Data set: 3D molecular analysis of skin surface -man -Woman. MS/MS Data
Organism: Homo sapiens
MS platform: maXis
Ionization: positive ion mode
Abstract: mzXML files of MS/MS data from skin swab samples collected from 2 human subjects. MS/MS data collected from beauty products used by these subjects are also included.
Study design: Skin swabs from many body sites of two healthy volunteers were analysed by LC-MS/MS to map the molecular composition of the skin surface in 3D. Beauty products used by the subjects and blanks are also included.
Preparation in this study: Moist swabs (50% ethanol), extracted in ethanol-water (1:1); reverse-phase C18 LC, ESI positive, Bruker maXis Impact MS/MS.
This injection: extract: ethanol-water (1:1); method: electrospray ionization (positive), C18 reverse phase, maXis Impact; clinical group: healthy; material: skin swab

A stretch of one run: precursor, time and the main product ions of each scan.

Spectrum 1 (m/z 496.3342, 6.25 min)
496.334:100 217.053:29 464.761:27 480.323:26 149.033:25 213.040:25 487.908:23 124.999:20 163.069:19 195.131:19

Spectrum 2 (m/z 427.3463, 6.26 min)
308.292:100 357.154:78 387.155:54 172.073:52 137.097:49 383.265:47 385.200:47 418.186:47 141.089:43 329.184:40

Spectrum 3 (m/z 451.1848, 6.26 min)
428.173:100 381.091:51 387.155:49 405.148:43 290.182:41 403.123:40 413.300:39 449.256:39 419.323:37 428.142:37

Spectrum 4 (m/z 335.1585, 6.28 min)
253.213:100 133.918:63 141.129:51 249.270:47 316.670:47 229.157:44 204.892:41 276.914:40 126.130:38 333.339:38

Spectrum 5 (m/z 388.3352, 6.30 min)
283.262:100 284.262:45 241.149:35 145.106:34 132.099:32 280.949:32 369.155:30 227.056:29 221.222:28 202.968:27

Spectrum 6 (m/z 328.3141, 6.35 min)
310.309:100 311.314:41 293.277:22 292.300:20 229.263:13 107.082:12 201.174:12 211.063:12 239.239:12 291.176:12

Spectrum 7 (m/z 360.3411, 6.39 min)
360.346:100 358.153:36 135.044:20 163.076:20 324.320:19 342.333:18 111.006:16 243.096:15 226.960:14 344.351:13

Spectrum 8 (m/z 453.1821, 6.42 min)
453.187:100 181.126:20 435.323:20 331.702:20 310.018:19 342.202:18 391.054:17 147.117:17 275.902:17 428.193:16

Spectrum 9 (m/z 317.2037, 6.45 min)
263.146:100 120.835:98 105.036:96 315.170:67 150.063:63 290.806:24

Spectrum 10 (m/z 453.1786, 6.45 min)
145.104:100 317.206:82 268.162:80 436.271:80 249.228:77 401.196:77 280.030:75 118.066:73 451.258:73 391.256:70

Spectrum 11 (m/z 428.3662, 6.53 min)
428.371:100 309.277:16 372.340:8 141.059:8 311.276:7 326.366:7 408.692:7 309.244:7 332.776:7 364.699:7

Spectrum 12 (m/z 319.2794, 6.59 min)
317.206:100 129.163:40 145.056:34 313.103:30 292.230:28 109.002:25 249.012:21

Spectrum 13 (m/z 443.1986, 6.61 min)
443.204:100 142.938:8 360.016:8 398.325:7 363.312:7 389.269:6 113.140:6 363.248:6 173.790:5 405.319:5

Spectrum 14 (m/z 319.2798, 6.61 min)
189.120:100 317.116:90 231.144:85 303.231:79 113.132:77 317.209:77 133.084:75 151.095:71 217.132:71 264.102:60

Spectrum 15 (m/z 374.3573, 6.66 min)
374.361:100 356.354:12 372.160:10 338.334:10 142.873:8 352.263:7 121.102:6 339.339:6 153.022:5 318.170:5

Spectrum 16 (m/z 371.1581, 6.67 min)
371.160:100 354.268:35 127.097:31 310.663:27 356.020:27 186.928:26 319.296:26 271.161:25 369.293:25 301.143:25

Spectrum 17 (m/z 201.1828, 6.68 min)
201.186:100 101.130:31 101.058:29 154.073:26 145.125:25 158.958:24 103.081:23 182.968:23 183.176:22 91.055:21

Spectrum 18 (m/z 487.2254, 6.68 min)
487.231:100 142.942:21 310.309:18 485.320:18 407.330:13 353.920:13 407.354:12 263.023:11 274.996:11 463.205:11

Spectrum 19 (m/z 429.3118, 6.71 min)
324.326:100 427.389:79 325.326:46 309.274:32 137.029:14 149.045:14 163.156:13 427.279:13 243.866:12 329.249:12

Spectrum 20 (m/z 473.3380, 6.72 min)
473.343:100 209.124:14 203.132:12 439.356:12 453.349:12 408.141:11 159.116:11 251.055:11 233.127:11 453.137:11

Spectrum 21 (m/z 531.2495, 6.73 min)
531.255:100 529.298:24 142.939:19 503.694:16 519.953:16 136.080:14 301.212:14 529.352:14 151.033:13 452.295:12

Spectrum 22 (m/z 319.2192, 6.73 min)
319.224:100 317.214:15 256.811:11 204.109:9 233.185:9 279.198:9 317.247:8 99.040:7 245.068:7 298.101:6

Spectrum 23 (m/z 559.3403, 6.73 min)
371.237:100 397.219:41 541.333:35 261.103:33 216.924:31 187.151:31 107.084:30 288.932:30 321.944:30 542.322:29

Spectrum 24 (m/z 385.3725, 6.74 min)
324.328:100 172.999:51 218.133:39 325.044:35 312.177:33 349.702:32 85.095:31 284.279:27 305.914:25 275.195:25

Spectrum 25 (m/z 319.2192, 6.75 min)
198.857:100 172.146:90 209.058:80 317.173:80 167.919:78 317.198:74 123.046:69 226.044:69 287.722:65 105.067:61

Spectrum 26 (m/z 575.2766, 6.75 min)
575.280:100 571.968:11 141.930:10 190.821:10 101.971:10 275.161:10 573.690:9 285.098:9 493.330:8 573.351:8

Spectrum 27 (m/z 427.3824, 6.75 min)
324.325:100 427.388:45 325.331:19 357.219:19 120.916:17 310.306:16 424.777:16 386.889:14 172.983:14 281.240:14

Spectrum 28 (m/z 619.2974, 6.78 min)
499.356:100 327.172:61 500.364:49 147.117:40 491.140:39 333.662:38 425.313:38 527.298:37 365.128:37 456.342:36

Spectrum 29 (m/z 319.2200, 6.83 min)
317.180:100 263.088:94 257.155:89 81.030:87 317.205:85 279.227:83 277.815:26

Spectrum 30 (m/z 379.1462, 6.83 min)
377.240:100 183.971:60 377.409:60 103.057:59 137.101:58 245.158:58 226.954:55 308.149:54 257.159:51 170.097:50

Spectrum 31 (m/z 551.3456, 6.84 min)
465.242:100 549.316:76 111.042:61 337.115:52 316.227:47 545.687:46 254.142:45 271.145:43 196.953:41 224.129:38

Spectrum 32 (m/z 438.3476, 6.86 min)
315.176:100 209.113:57 436.303:50 210.121:49 216.982:48 135.056:45 282.215:43 326.247:43 399.211:40 291.220:38

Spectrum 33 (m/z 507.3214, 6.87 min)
507.327:100 475.246:12 490.773:11 254.158:11 395.217:11 312.043:10 396.706:10 475.315:9 332.975:9 178.112:9

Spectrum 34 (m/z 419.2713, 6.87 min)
419.277:100 416.374:16 417.370:16 132.104:10 401.757:8 353.192:8 165.119:7 194.053:7 164.082:7 311.302:7

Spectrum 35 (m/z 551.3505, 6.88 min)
551.351:100 262.036:24 471.322:23 520.333:23 338.174:23 308.177:22 405.231:22 519.257:22 394.228:21 399.092:21

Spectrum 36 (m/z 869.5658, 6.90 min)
865.519:100 617.351:94 867.458:94 420.225:90 234.089:83 473.236:76 775.680:75 305.327:73 825.571:73 835.597:71

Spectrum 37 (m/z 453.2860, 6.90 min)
451.301:100 402.260:59 199.125:53 243.157:52 382.354:51 442.807:51 362.216:49 373.210:49 98.099:48 133.090:46

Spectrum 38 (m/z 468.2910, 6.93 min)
466.322:100 465.829:66 452.838:51 424.762:50 339.702:46 387.321:44 402.262:42 432.301:40 453.329:37 133.088:35

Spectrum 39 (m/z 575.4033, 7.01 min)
575.410:100 573.330:5 337.107:5 397.016:5 541.339:4 339.116:4 306.175:4 311.211:4 207.055:4 305.775:4

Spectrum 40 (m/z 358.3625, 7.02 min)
358.367:100 340.353:30 356.281:21 341.357:13 119.089:11 240.274:10 104.066:10 300.080:10 292.747:9 338.332:9

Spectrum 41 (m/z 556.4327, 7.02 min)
539.416:100 556.435:87 257.246:38 177.108:35 481.340:31 553.363:27 541.415:26 371.227:22 327.752:21 178.123:20

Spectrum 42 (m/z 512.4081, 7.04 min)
495.384:100 283.172:65 496.396:65 509.299:58 327.195:50 327.230:43 189.180:40 257.247:39 363.180:38 328.192:36

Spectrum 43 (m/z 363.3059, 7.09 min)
361.365:100 177.116:70 133.086:63 226.950:48 195.126:41 281.252:41 281.127:37 151.096:34 111.111:33 113.134:33

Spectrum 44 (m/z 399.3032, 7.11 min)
399.309:100 311.296:18 281.251:8 299.164:6 206.914:6 157.101:5 391.023:5 382.338:5 383.070:5 196.019:5

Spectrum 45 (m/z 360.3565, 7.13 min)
282.247:100 281.247:63 268.302:46 344.259:45 184.179:37 319.275:37 276.047:36 315.251:34 260.197:34 331.760:34

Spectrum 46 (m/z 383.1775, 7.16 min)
383.183:100 135.058:29 97.104:22 353.157:19 374.810:17 343.217:17 163.024:16 288.283:16 371.239:16 366.385:15

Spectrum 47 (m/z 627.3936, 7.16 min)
325.202:100 465.306:43 291.176:42 203.113:39 288.929:39 624.410:38 513.185:34 237.159:33 559.122:33 242.206:32

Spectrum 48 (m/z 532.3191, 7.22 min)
532.323:100 530.351:36 530.803:27 152.163:24 313.302:23 530.579:23 250.184:22 261.205:22 529.337:20 517.743:19

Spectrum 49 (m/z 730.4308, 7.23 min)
659.734:100 730.440:97 726.857:95 728.114:81 549.383:80 231.134:78 365.141:78 184.106:75 359.263:73 294.888:72

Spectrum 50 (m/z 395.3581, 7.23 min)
395.361:100 211.140:81 327.679:77 307.304:71 94.072:67 374.816:67 297.258:59 393.279:59 377.328:58 393.209:56

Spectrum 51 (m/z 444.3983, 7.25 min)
444.404:100 311.294:89 390.243:27 191.175:26 404.153:26 424.383:25 308.191:24 356.906:23 274.343:23 398.654:22

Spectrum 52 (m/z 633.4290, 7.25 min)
631.407:100 430.907:83 115.109:71 147.090:70 299.173:69 526.370:69 152.107:68 379.366:64 226.955:62 240.095:60

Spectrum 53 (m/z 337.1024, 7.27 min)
337.104:100 292.860:22 188.969:20 191.162:18 321.216:18 137.129:15 252.217:15 335.256:14 204.915:12 269.744:12

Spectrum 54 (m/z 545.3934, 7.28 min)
123.040:100 542.702:95 259.171:71 495.371:71 217.118:65 307.260:65 122.099:64 200.932:64 311.302:62 261.187:61

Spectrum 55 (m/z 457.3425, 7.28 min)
346.731:100 344.707:79 316.252:71 241.105:69 433.970:66 255.229:63 455.212:63 419.335:61 259.950:60 347.254:56

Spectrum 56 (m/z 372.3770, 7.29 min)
354.370:100 370.396:97 328.892:82 273.255:66 336.373:58 356.392:53 245.205:50 370.283:49 324.375:47 357.238:47

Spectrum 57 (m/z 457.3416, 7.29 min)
457.344:100 375.797:29 350.205:22 161.134:22 353.367:21 116.109:20 443.132:19 452.698:19 344.282:18 301.140:17

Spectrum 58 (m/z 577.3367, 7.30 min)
575.413:100 575.322:52 560.337:39 267.123:35 387.222:34 302.135:34 323.843:33 559.367:32 365.146:31 575.028:30

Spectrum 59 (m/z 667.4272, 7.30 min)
664.466:100 665.414:87 664.387:47 329.224:39 663.466:38 131.093:38 126.099:36 593.041:36 239.143:33 667.419:33

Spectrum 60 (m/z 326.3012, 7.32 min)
285.252:100 121.098:76 286.285:74 123.110:72 285.274:67 307.263:67 265.265:66 278.881:64 309.275:60 187.042:57
